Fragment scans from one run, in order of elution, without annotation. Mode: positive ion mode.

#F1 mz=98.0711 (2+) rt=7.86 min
Product m/z	I(rel)
54.034	158
55.055	86
56.050	413
57.021	21
57.045	214
68.049	43
69.057	141
70.065	999
71.060	24
71.086	30
79.054	96
81.045	592
81.070	173
83.073	20
98.071	950

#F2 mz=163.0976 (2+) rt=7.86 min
Product m/z	I(rel)
51.430	25
54.034	999
55.055	265
56.203	24
57.070	771
57.122	28
58.537	26
61.142	28
67.519	30
80.335	33
81.045	773
85.949	40
89.060	772
90.767	30
96.642	31
101.096	71
107.070	51
110.071	38
114.919	33
122.071	633
132.130	34
132.858	38
140.082	36
145.310	33
163.098	400
171.286	35

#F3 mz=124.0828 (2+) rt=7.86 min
Product m/z	I(rel)
56.050	150
68.049	193
79.054	493
80.049	170
81.053	727
81.070	800
82.053	315
82.065	163
83.024	184
83.056	429
83.060	999
94.065	157
95.073	243
96.081	390

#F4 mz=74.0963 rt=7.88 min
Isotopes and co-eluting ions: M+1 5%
Product m/z	I(rel)
74.096	999

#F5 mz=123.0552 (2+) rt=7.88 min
Product m/z	I(rel)
78.034	7
80.049	89
82.052	31
96.044	21
106.029	8
123.055	999

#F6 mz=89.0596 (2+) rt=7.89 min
Product m/z	I(rel)
51.842	21
55.330	21
56.903	21
58.029	178
61.114	22
71.069	123
72.044	231
72.081	66
89.060	999
91.539	30
95.241	28

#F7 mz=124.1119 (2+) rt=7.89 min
Product m/z	I(rel)
68.050	67
79.054	116
80.049	81
81.053	162
81.070	255
82.052	166
83.024	111
83.056	259
83.060	616
95.073	75
96.081	104
124.112	999

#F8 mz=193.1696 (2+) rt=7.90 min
Product m/z	I(rel)
70.065	17
72.081	24
96.081	13
107.085	10
108.081	51
122.096	39
136.112	10
148.112	26
150.128	940
152.143	999
193.170	171

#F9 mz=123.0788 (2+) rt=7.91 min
Product m/z	I(rel)
78.034	82
80.049	925
82.053	999
96.044	251
106.029	83

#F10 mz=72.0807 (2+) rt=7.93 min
Product m/z	I(rel)
55.042	6
55.054	9
72.081	999

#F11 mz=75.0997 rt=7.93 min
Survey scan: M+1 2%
Product m/z	I(rel)
58.029	8
75.100	999

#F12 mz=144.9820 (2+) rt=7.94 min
Product m/z	I(rel)
57.070	27
58.065	288
62.929	139
72.081	38
73.084	10
80.939	20
86.060	43
89.060	34
100.112	496
101.115	12
103.955	39
121.966	999
128.082	14
128.143	19
144.982	23

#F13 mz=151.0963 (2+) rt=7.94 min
Product m/z	I(rel)
56.050	20
67.054	21
69.045	97
69.070	22
79.054	14
81.070	14
83.060	21
84.068	18
86.035	15
89.060	999
93.070	16
95.068	14
95.085	56
96.081	14
105.070	22
106.065	16
106.073	25
107.086	51
108.081	52
109.065	14
109.084	14
109.101	30
110.071	54
110.092	28
111.079	56
122.092	18
122.096	38
123.080	55
123.092	17
123.100	56
124.112	19
127.996	49
136.108	191
136.112	74
149.115	28
151.098	99

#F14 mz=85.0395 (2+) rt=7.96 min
Product m/z	I(rel)
58.065	6
68.050	9
85.040	999

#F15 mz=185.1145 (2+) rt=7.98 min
Product m/z	I(rel)
58.065	106
70.065	65
72.044	13
72.081	999
74.096	93
83.085	11
84.081	18
86.096	197
96.081	37
98.096	91
100.112	66
101.045	11
112.075	14
114.091	152
114.128	69
123.117	11
124.112	17
125.107	11
126.128	38
128.107	15
128.143	36
140.107	57
141.139	75
142.123	73
143.056	10
156.139	30
157.102	11
167.154	41
168.138	15
185.115	557

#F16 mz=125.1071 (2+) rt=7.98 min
Product m/z	I(rel)
55.054	12
56.050	12
68.050	6
69.070	6
70.065	24
79.054	8
80.049	14
80.058	9
81.070	11
82.065	30
82.073	14
83.035	9
83.056	7
83.060	31
84.044	11
84.081	162
96.076	5
96.081	15
97.076	41
97.084	11
98.096	5
108.081	34
110.084	17
125.107	999

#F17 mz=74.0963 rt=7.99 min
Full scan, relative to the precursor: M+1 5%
Product m/z	I(rel)
74.096	999

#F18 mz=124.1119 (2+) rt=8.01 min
Product m/z	I(rel)
56.050	29
68.050	43
79.054	120
80.049	74
81.053	187
81.070	221
82.052	61
82.065	47
83.024	51
83.056	109
83.060	221
94.065	45
95.073	69
96.081	105
97.048	33
122.096	35
124.112	999

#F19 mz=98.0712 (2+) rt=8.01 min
Product m/z	I(rel)
54.034	80
55.055	82
56.050	400
57.021	22
57.045	142
68.050	40
69.057	122
70.065	999
71.086	32
79.054	87
81.045	361
81.070	173
83.073	19
98.071	605

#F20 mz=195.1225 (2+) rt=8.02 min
Product m/z	I(rel)
58.065	24
70.065	49
72.081	108
81.070	13
82.065	11
86.096	25
89.060	999
96.081	35
98.096	181
107.070	41
107.085	10
108.081	44
110.096	207
121.101	22
122.096	14
124.112	297
126.128	11
133.086	132
135.117	11
136.112	11
137.096	26
138.091	10
138.128	106
150.128	218
151.097	10
152.107	23
152.143	204
153.147	12
154.150	29
178.159	66

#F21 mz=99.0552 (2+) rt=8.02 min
Product m/z	I(rel)
54.034	43
55.037	16
55.055	16
56.050	184
57.045	256
57.053	89
57.058	32
58.029	208
58.048	34
58.053	40
58.065	44
60.586	9
70.061	33
70.065	135
71.060	206
71.068	246
72.044	238
72.081	10
72.089	11
73.581	8
80.058	34
81.045	15
81.070	51
82.042	20
82.048	117
82.065	68
82.073	99
84.056	10
99.055	999
115.065	10

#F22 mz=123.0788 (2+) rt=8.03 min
Product m/z	I(rel)
78.034	79
80.049	999
82.052	910
96.044	209
106.029	72

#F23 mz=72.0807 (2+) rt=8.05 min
Product m/z	I(rel)
55.055	12
57.058	5
72.081	999

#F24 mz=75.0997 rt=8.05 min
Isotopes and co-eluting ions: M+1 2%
Product m/z	I(rel)
58.029	12
75.100	999

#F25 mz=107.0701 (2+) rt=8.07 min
Product m/z	I(rel)
51.524	24
51.606	24
52.217	23
57.667	26
59.295	27
60.070	27
63.044	52
63.461	29
65.435	32
66.034	401
66.660	26
67.571	24
76.318	27
79.054	69
85.292	28
85.586	31
89.060	999
91.054	71
112.741	30
115.032	34
121.392	34

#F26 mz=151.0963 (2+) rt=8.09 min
Product m/z	I(rel)
51.403	12
55.249	13
55.460	11
56.185	10
57.535	11
57.739	11
60.650	11
69.070	15
74.869	14
78.668	12
79.054	20
81.070	16
89.060	999
91.054	13
94.065	13
95.085	67
96.081	22
105.070	29
106.073	17
107.085	31
108.081	26
108.089	16
110.071	89
110.092	29
122.096	55
123.080	53
123.100	25
124.087	15
124.112	31
130.602	14
136.107	137
136.112	79
149.115	20
151.098	138
153.317	16
164.862	13

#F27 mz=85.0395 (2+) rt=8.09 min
Product m/z	I(rel)
58.065	8
68.050	28
85.040	999

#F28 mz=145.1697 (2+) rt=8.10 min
Product m/z	I(rel)
57.070	37
58.065	472
60.056	13
62.929	149
72.081	61
73.084	11
80.939	15
86.060	89
89.060	38
100.112	851
101.115	16
103.955	42
121.966	999
128.082	26
128.143	21
145.170	169

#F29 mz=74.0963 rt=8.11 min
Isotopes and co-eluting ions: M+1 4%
Product m/z	I(rel)
74.096	999

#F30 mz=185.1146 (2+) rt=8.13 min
Product m/z	I(rel)
55.054	19
56.050	15
58.065	95
69.070	11
70.065	92
72.044	16
72.081	999
74.096	64
83.085	21
86.096	199
96.081	55
98.096	84
100.076	13
100.112	65
114.091	186
114.128	111
114.228	11
116.107	14
121.101	14
124.112	15
125.107	12
126.111	13
126.128	18
127.087	15
128.107	17
128.144	28
140.107	66
141.139	107
142.122	83
143.056	12
149.096	12
156.138	43
157.134	13
167.154	36
168.138	36
185.115	789

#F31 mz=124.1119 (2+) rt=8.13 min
Product m/z	I(rel)
56.050	41
68.050	59
70.065	27
79.054	90
80.049	75
81.053	194
81.070	183
82.052	31
82.065	46
83.056	48
83.060	134
94.065	43
95.073	57
96.081	95
97.048	42
107.085	35
109.089	25
122.096	35
124.112	999

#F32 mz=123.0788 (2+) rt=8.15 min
Product m/z	I(rel)
78.034	94
80.049	999
82.052	371
96.044	245
106.029	77

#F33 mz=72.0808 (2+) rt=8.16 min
Product m/z	I(rel)
55.055	9
72.081	999

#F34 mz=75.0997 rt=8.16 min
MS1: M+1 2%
Product m/z	I(rel)
58.029	10
75.100	999

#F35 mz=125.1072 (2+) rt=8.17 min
Product m/z	I(rel)
55.054	7
56.050	13
70.065	21
79.054	9
80.049	16
80.057	8
81.053	6
81.070	11
82.065	24
82.073	16
83.035	6
83.060	15
84.044	11
84.081	147
96.081	16
97.076	36
97.084	6
108.081	27
110.084	15
125.107	999

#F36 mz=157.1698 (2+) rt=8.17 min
Product m/z	I(rel)
55.054	14
56.050	12
58.065	360
59.069	119
68.997	15
69.070	11
70.065	69
72.081	999
83.049	15
84.052	15
86.096	748
88.076	21
96.081	39
98.096	50
100.112	173
111.008	30
113.107	340
114.091	20
114.128	49
128.107	20
129.102	14
139.003	14
157.170	50

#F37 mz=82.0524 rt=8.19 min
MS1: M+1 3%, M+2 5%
Product m/z	I(rel)
53.000	107
54.034	326
55.037	691
82.053	999

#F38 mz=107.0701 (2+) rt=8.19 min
Product m/z	I(rel)
59.120	24
62.098	25
63.044	61
63.496	29
65.972	27
66.034	306
75.318	22
76.238	26
77.140	25
79.054	50
80.541	33
85.073	35
89.060	999
90.994	31
91.054	131
94.102	27
103.654	30
107.073	31

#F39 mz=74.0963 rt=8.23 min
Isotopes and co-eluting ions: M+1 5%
Product m/z	I(rel)
74.096	999

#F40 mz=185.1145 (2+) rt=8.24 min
Product m/z	I(rel)
55.055	21
58.065	78
59.060	13
69.070	12
70.065	79
72.081	966
74.096	86
79.054	11
86.096	237
93.070	12
96.081	48
98.096	95
100.112	107
107.086	14
112.076	21
113.107	12
114.091	190
114.128	85
116.107	12
121.101	14
123.117	16
124.112	12
125.107	16
126.111	19
126.128	45
128.143	18
129.018	12
139.075	19
140.107	82
141.139	112
142.123	78
149.096	14
156.138	40
167.154	49
168.138	33
185.115	999

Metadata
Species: Mus musculus
Instrument: Thermo Exactive Plus Orbitrap
This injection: method: HILIC, positive mode; genotype: wild type; time: 9 h; material: bone marrow-derived macrophages; treatment: cystine starvation; chromatography: HILIC; XBridge BEH Amide (150 x 2.1mm, 2.5um)
Project: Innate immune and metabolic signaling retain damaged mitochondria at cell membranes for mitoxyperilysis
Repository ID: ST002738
